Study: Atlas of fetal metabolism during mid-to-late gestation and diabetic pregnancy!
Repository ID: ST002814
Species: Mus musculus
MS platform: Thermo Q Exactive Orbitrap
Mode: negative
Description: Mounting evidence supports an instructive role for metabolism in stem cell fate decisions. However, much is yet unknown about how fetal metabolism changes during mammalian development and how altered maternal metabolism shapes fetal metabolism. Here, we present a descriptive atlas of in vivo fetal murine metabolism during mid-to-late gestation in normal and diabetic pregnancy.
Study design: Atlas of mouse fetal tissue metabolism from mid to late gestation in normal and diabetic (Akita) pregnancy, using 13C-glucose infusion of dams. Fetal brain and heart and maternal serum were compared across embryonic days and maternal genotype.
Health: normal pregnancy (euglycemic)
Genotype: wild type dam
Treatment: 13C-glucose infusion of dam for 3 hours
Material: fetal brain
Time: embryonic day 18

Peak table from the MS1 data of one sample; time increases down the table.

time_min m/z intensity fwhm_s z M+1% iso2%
13.95 294.8476 9.4e3 14 - - -
14.01 182.9456 2.1e4 67 - - -
14.01 184.9363 2.1e4 205 - - -
14.01 278.8699 1.3e4 24 - - -
14.01 174.9163 1.2e4 270 - - -
14.01 402.8122 9.2e3 21 - - -
14.01 253.0790 8.5e3 265 - - -
14.07 182.9808 1.7e4 39 - - -
14.07 216.9331 8.7e3 154 - - -
14.07 234.1566 8.6e3 35 - - -
14.13 286.0117 2.3e4 225 - - -
14.13 156.9379 1.2e4 260 - - -
14.13 107.0485 8.9e3 287 - - -
14.19 139.0052 1.9e4 311 - - -
14.19 416.8317 9.5e3 185 - - -
14.19 145.0852 8.9e3 284 - - -
14.25 529.9422 9.1e3 25 - - -
14.31 158.9236 1.5e5 25 - - -
14.31 340.8379 1.4e5 28 - - -
14.31 178.9136 3.6e4 28 - - -
14.31 358.8359 3.2e4 46 - - -
14.31 380.8178 2.1e4 32 - - -
14.31 384.8018 1.8e4 25 - - -
14.31 186.9026 1.6e4 21 - - -
14.31 438.8146 1.5e4 21 - - -
14.31 320.8604 1.4e4 25 - - -
14.31 360.8246 1.3e4 28 - - -
14.31 551.9254 1.2e4 25 - - -
14.31 402.7993 1.1e4 21 - - -
14.31 229.8878 1.1e4 18 - - -
14.31 356.8026 1.1e4 18 - - -
14.31 218.8968 1.0e4 46 - - -
14.31 438.8012 9.3e3 18 - - -
14.31 123.9003 9.2e3 177 - - -
14.37 362.8202 4.4e4 28 - - -
14.43 460.7970 9.5e3 25 - - -
14.43 234.8706 9.5e3 118 - - -
14.49 182.9866 4.6e4 24 - - -
14.49 173.0801 1.5e4 309 - - -
14.49 152.9694 1.1e4 264 - - -
